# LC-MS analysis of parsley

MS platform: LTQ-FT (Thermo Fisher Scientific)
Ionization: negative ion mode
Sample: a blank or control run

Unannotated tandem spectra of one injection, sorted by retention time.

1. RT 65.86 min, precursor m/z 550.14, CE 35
203.87 25
219.84 9
221.87 60
454.08 5
456.32 100
477.33 6
478.64 5
506.53 13
507.70 6
508.45 12
516.25 29
519.32 6
533.92 7
544.89 5

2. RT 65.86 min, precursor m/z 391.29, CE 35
167.13 2
233.66 3
323.12 3
327.36 28
345.22 100
345.87 4
346.98 5
348.02 6
355.45 12
356.07 6
373.31 20
375.00 3
391.28 8

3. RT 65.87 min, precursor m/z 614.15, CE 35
236.07 43
339.03 31
539.87 42
546.47 17
567.62 45
568.42 95
578.35 49
586.03 21
594.35 27
595.98 100
597.08 24
605.16 41
609.46 35
613.89 44

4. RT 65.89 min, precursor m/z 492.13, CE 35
445.42 22
446.30 5
453.62 7
454.27 49
455.35 48
456.37 100
475.18 3

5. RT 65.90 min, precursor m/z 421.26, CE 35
176.10 5
205.40 4
233.37 5
325.35 16
339.37 24
341.41 9
357.37 58
375.10 100
383.20 9
385.01 15
385.99 13
393.35 9
403.02 29
404.06 11

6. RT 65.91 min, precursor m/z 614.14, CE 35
407.45 12
462.49 24
513.06 22
517.49 15
537.40 12
549.02 20
552.94 31
563.92 39
568.35 12
569.62 21
577.97 17
593.76 34
596.18 100
604.21 14

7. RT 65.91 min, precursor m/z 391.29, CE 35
162.63 4
227.29 7
277.21 4
290.45 6
323.23 10
327.47 23
330.20 4
333.41 6
345.19 100
347.34 14
355.48 5
371.28 7
373.01 19
374.43 4

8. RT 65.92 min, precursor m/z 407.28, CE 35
273.53 4
292.92 20
293.98 4
311.01 82
312.10 11
329.37 8
343.47 16
361.33 83
363.51 7
370.19 6
371.23 21
372.21 5
389.23 100
390.14 9

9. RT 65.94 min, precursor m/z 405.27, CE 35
341.46 16
359.20 100
370.08 4
387.26 7

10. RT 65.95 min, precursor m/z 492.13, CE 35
434.18 2
445.40 14
446.39 7
454.24 42
455.23 30
456.25 100
474.39 3

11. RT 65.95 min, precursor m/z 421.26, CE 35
143.30 5
281.39 11
325.23 8
339.30 22
341.53 4
346.80 7
357.26 100
359.02 6
375.20 99
377.05 27
386.21 15
394.02 4
403.28 36
404.06 8

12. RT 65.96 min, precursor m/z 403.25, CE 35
143.15 4
205.27 4
259.29 5
288.97 10
309.38 7
339.38 83
357.22 100
359.13 11
365.11 11
366.25 9
367.21 14
371.35 5
385.29 22
397.15 5

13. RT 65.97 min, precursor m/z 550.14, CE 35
204.05 8
219.93 8
221.92 39
451.32 6
454.34 15
455.25 5
456.34 100
505.93 22
507.76 7
509.99 7
514.16 18
516.15 21
533.16 7
534.04 5

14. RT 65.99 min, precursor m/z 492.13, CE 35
202.96 2
445.43 16
446.34 4
447.60 2
454.26 44
455.19 23
456.25 100

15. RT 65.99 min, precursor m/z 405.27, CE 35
341.27 20
359.23 100
370.06 3
387.17 12

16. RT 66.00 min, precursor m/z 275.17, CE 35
257.15 100
259.15 3

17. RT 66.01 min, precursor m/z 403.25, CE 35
149.28 4
205.06 3
303.48 3
318.14 5
339.40 50
355.55 6
357.18 100
358.42 4
360.27 6
365.31 6
366.99 6
373.77 3
385.18 24
386.32 3

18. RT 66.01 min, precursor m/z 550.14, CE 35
167.08 7
204.01 13
219.91 7
221.79 51
456.37 100
494.65 3
506.04 5
506.88 4
514.06 3
516.27 15
520.43 4
529.10 8
530.50 5
534.15 10

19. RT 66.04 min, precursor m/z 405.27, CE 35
187.37 2
341.37 24
359.29 100
370.17 4
383.42 4
387.27 8

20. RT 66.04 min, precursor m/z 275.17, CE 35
257.22 100
259.09 2

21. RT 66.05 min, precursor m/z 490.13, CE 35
444.23 2
452.62 2
454.29 100

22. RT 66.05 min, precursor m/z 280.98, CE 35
93.08 4
133.10 5
185.25 4
193.21 6
210.22 4
213.06 16
225.12 24
233.02 8
235.05 44
237.14 100
244.98 9
250.80 9
263.15 94
265.18 61

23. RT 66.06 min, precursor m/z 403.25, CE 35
205.29 7
231.42 12
269.22 8
303.37 12
307.16 18
311.12 6
339.34 56
357.27 100
359.27 7
365.15 5
366.25 12
367.34 22
369.54 5
385.39 21

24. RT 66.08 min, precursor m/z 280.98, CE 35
167.13 5
183.02 5
197.28 4
209.22 4
219.14 5
235.04 20
237.13 19
239.23 18
240.80 5
245.12 5
263.15 100
265.06 59
275.12 8
281.09 19

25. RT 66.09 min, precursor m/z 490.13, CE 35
443.62 3
452.21 2
454.23 100

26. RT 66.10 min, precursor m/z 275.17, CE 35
257.17 100
259.28 3

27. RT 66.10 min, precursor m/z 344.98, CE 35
265.26 3
281.03 100
283.02 4
300.90 5
309.31 3
327.25 30

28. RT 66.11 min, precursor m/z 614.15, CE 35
355.50 40
425.23 13
522.91 22
525.06 28
529.96 35
545.92 18
567.82 100
569.05 13
570.52 28
578.40 17
590.53 12
592.41 36
595.78 75
597.73 39

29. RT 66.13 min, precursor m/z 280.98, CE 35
112.88 8
201.17 5
208.96 2
210.88 9
213.22 7
219.17 11
222.75 6
234.86 8
236.99 89
239.21 8
245.44 9
261.21 5
262.93 91
265.14 100

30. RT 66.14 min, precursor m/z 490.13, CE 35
443.51 3
454.22 100

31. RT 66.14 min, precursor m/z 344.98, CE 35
281.00 100
309.41 2
327.33 24

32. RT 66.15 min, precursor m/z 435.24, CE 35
239.99 16
261.31 23
321.51 19
335.51 19
353.43 28
355.53 41
371.36 49
383.68 19
389.10 100
390.94 35
395.36 18
398.90 24
416.93 21
417.54 61

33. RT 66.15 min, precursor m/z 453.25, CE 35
127.85 3
200.87 13
313.39 3
317.22 2
322.50 4
352.92 4
407.46 100
417.26 11
435.15 8
439.36 2

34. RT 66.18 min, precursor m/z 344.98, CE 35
160.77 2
281.09 100
300.95 2
309.50 2
326.56 3
327.37 12

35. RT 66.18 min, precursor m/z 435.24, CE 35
281.08 24
298.99 32
321.34 24
339.33 43
353.47 43
371.51 26
388.65 65
389.39 46
391.05 28
392.21 20
396.89 19
399.16 31
400.09 18
417.18 100

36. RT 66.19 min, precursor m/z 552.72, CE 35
203.81 5
221.88 58
296.01 3
456.19 100
457.31 20
503.00 5
506.07 4
507.24 4
514.16 23
516.15 44
517.18 11
535.53 4
536.89 4
546.96 4

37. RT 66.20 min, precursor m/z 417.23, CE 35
217.06 88
283.24 22
305.00 7
345.28 100
348.91 7
353.40 100
356.26 15
357.23 11
371.16 64
373.40 20
380.38 11
381.20 13
399.18 63
408.88 7

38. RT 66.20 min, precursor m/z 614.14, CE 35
267.32 16
345.80 16
545.96 100
568.08 41
570.23 20
577.15 49
578.79 28
584.45 27
585.66 28
593.28 51
594.32 19
595.71 35
604.85 30
614.13 36

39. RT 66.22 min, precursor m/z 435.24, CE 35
236.93 16
299.14 13
317.31 17
335.14 20
350.03 14
353.39 38
371.16 26
375.18 36
387.03 13
389.09 100
390.24 22
400.02 48
417.15 77
418.14 19

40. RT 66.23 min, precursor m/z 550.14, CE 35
201.85 26
219.89 77
389.08 4
410.14 7
419.37 3
454.26 100
475.93 4
486.25 3
504.12 11
505.96 9
512.23 4
514.23 48
531.49 7
532.11 7

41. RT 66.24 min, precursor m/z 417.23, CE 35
162.95 6
198.99 7
217.26 61
289.32 7
335.29 8
345.36 33
353.26 100
371.14 50
373.41 7
380.29 10
381.00 6
398.94 22
399.56 12
401.90 13

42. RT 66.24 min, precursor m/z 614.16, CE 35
343.42 13
471.38 31
542.08 49
547.07 13
565.01 46
568.16 67
568.86 12
570.63 94
572.64 16
574.17 28
586.75 15
596.37 87
599.05 44
604.76 100

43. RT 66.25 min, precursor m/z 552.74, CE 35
203.97 15
220.93 6
221.79 59
222.97 11
410.54 6
454.63 18
456.27 100
457.40 13
506.92 7
514.28 11
515.32 20
516.15 14
517.39 8
534.54 6

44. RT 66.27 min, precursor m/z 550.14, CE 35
166.74 4
201.86 19
219.88 52
285.32 2
418.96 5
450.86 4
454.30 100
460.31 6
472.92 2
475.70 4
514.22 20
531.63 4
532.90 6
535.16 3

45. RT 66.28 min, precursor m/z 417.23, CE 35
127.03 7
217.11 35
230.91 6
283.18 15
335.08 19
337.63 8
345.25 65
353.25 100
371.27 60
373.23 21
381.28 26
389.24 7
399.30 30
407.40 6

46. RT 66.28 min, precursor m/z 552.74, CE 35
203.87 39
219.79 14
221.89 78
278.17 6
412.40 17
456.11 100
457.09 30
465.15 14
506.63 8
508.35 18
514.30 7
516.26 39
517.29 8
534.89 10

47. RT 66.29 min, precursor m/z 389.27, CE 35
141.09 6
219.26 7
235.28 6
260.96 6
275.40 7
289.29 5
293.12 7
303.24 5
314.98 8
343.26 34
353.21 12
371.34 100
372.41 15
373.34 14

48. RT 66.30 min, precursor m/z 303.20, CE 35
285.23 100
287.25 4

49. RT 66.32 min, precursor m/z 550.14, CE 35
201.86 14
219.92 89
259.05 4
382.15 4
406.28 3
454.35 100
504.23 7
504.90 5
512.43 5
513.76 36
514.54 9
532.44 7
540.79 3
543.84 4

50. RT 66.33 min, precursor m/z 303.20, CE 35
285.23 100
287.27 3

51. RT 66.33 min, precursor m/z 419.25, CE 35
292.73 7
329.56 5
337.32 9
355.30 73
356.38 10
373.09 100
375.04 10
376.05 7
383.21 15
384.18 6
400.57 23
401.23 15
403.10 19
418.96 5

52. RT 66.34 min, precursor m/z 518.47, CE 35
376.29 8
426.39 12
446.30 14
455.29 22
456.33 5
472.15 6
473.07 6
474.59 5
480.07 10
482.20 100
483.37 26
486.46 5
500.16 14
515.58 8

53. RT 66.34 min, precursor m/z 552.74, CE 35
203.79 12
220.00 7
221.28 4
221.93 61
363.90 4
456.22 100
457.41 11
475.33 4
480.20 4
506.32 7
514.33 21
515.98 34
535.37 7
537.46 6

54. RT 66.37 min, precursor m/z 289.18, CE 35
271.30 100
273.24 3

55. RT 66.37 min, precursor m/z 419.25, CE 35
202.89 3
219.04 4
307.74 3
331.33 2
337.33 8
355.26 49
356.26 2
373.26 100
375.05 15
381.07 6
383.78 13
391.43 5
399.12 3
400.96 16

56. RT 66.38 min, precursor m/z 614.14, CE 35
330.00 44
356.97 32
371.46 3
415.34 17
439.71 42
510.90 11
517.05 10
539.96 13
549.12 26
559.97 16
568.22 33
596.28 100
605.78 10

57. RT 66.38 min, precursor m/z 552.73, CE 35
203.95 25
219.76 11
221.90 84
223.08 12
397.58 9
456.29 100
457.12 18
506.04 16
509.34 21
514.47 10
516.28 18
529.91 10
533.72 23
534.64 9

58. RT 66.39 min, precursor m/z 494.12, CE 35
212.99 3
425.77 4
447.56 3
448.19 7
449.22 3
455.38 29
456.28 100
457.25 45
458.23 66
465.70 2
475.53 4
476.20 5
485.00 4

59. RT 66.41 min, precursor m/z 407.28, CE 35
293.01 21
294.03 10
309.32 5
311.03 78
311.89 8
329.25 6
333.07 4
339.06 5
343.30 44
361.26 92
363.13 7
371.21 21
389.30 100
390.98 4

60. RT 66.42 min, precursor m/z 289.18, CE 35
271.18 100
273.26 2

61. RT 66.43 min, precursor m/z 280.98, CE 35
99.03 3
115.18 7
153.17 8
197.29 4
223.20 3
235.99 9
237.25 14
238.01 24
250.64 11
261.04 8
263.17 58
263.96 100
265.10 61

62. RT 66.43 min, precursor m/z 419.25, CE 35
197.00 5
273.13 6
286.62 6
301.14 6
319.34 8
337.43 13
347.00 5
355.30 69
357.25 6
373.18 100
374.91 8
375.88 9
400.23 8
401.31 7

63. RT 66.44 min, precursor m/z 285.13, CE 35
214.98 2
217.04 6
223.20 10
224.77 5
239.07 7
241.30 56
249.20 4
265.10 4
267.17 100
268.18 6
269.26 29
275.98 2

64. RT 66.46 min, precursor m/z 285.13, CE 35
92.89 3
171.21 7
171.98 2
188.81 2
223.00 8
239.13 11
241.33 68
249.29 13
257.34 4
264.99 7
266.43 12
267.12 100
268.06 6
269.14 11

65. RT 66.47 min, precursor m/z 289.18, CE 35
271.21 100
273.27 3

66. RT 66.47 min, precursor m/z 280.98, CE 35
96.79 12
124.88 7
235.87 13
237.31 36
238.07 12
240.22 12
253.30 15
253.98 9
261.93 7
263.46 44
264.06 100
265.14 53
266.13 31
267.17 7

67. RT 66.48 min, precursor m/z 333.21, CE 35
221.22 3
255.21 12
268.20 5
271.24 10
273.31 4
286.70 3
290.31 3
297.17 8
315.22 100

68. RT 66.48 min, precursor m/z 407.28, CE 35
192.93 4
293.07 10
293.98 7
310.99 72
312.01 8
329.23 4
338.97 3
340.01 3
343.34 47
361.35 100
370.05 4
373.27 3
389.28 78
390.09 10

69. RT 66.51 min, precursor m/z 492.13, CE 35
445.40 20
446.52 4
454.22 43
455.20 34
456.33 100
471.67 2
474.29 3

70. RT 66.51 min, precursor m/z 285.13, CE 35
171.14 2
199.06 2
223.11 9
225.38 3
239.23 3
241.21 81
249.34 6
257.16 2
267.08 100
268.04 4
269.24 20

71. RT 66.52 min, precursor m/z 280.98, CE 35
137.42 6
194.03 7
209.02 15
213.29 4
237.07 5
238.02 21
244.17 8
248.02 5
253.47 6
262.98 7
264.05 100
265.22 28
266.24 23
277.96 17

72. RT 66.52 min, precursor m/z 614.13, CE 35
257.41 25
343.02 22
424.59 50
473.30 18
518.04 48
534.14 42
546.03 20
570.35 80
578.41 83
582.78 65
591.51 97
594.96 32
596.24 100
614.39 21

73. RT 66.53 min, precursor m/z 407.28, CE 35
245.19 4
292.92 14
306.07 6
310.98 77
312.01 8
329.44 11
343.23 66
359.57 3
361.22 92
363.93 5
370.55 11
371.84 14
389.23 100
390.11 4

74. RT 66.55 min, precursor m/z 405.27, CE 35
337.09 2
341.30 28
359.32 100
360.93 3
370.26 3
387.36 3

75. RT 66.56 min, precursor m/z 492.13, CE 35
445.45 20
446.47 4
454.27 56
455.19 21
456.28 100
473.57 2

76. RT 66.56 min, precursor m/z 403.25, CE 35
196.58 6
255.18 5
275.30 8
287.08 9
307.22 8
321.48 6
339.38 66
357.12 100
358.89 9
367.12 10
374.78 7
379.99 17
385.21 15
397.26 19

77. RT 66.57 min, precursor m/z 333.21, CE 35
255.30 11
271.27 10
287.16 4
297.17 8
299.18 3
315.21 100

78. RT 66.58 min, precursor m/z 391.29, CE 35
174.97 2
223.11 3
279.41 3
294.97 5
299.37 3
327.42 17
345.22 100
347.80 2
355.32 3
373.24 20
391.28 2

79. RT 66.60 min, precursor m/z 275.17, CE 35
257.22 100
259.17 3

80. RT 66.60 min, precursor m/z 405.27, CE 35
341.33 25
359.22 100
369.48 2
387.36 5

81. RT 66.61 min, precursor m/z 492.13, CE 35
445.47 9
446.41 6
453.50 4
454.22 44
455.29 28
456.24 100
473.84 4

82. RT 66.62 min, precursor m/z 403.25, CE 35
275.15 9
289.12 11
300.20 7
306.97 12
339.22 69
343.14 10
357.20 100
359.07 11
365.02 10
367.27 23
369.34 15
384.68 7
385.38 29
387.45 8

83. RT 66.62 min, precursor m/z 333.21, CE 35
255.32 11
271.36 13
297.24 12
315.23 100
318.94 2

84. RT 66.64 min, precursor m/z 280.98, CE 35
123.89 9
142.85 4
169.32 7
193.15 10
219.21 5
223.23 14
235.21 30
237.06 43
241.03 10
243.19 5
249.99 5
253.12 12
263.06 100
265.19 79

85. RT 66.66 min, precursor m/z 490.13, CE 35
443.37 2
452.12 5
454.20 100
455.09 2

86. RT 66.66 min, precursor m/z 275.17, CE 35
257.16 100

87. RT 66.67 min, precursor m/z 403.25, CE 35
247.10 7
289.27 8
291.35 3
292.10 5
293.25 7
307.38 19
339.41 62
341.32 9
345.14 6
357.19 100
358.74 5
366.25 3
368.36 3
385.27 17

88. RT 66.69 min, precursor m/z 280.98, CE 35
96.90 8
119.03 5
124.19 5
130.86 17
139.07 6
180.73 5
219.03 20
235.00 36
237.22 66
239.06 7
258.86 9
263.16 60
265.12 100
281.07 3

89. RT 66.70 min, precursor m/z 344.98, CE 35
281.02 100
327.21 6

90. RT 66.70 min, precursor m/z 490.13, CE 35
444.19 4
452.16 4
453.67 4
454.33 100

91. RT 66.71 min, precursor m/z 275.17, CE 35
257.25 100
259.14 2
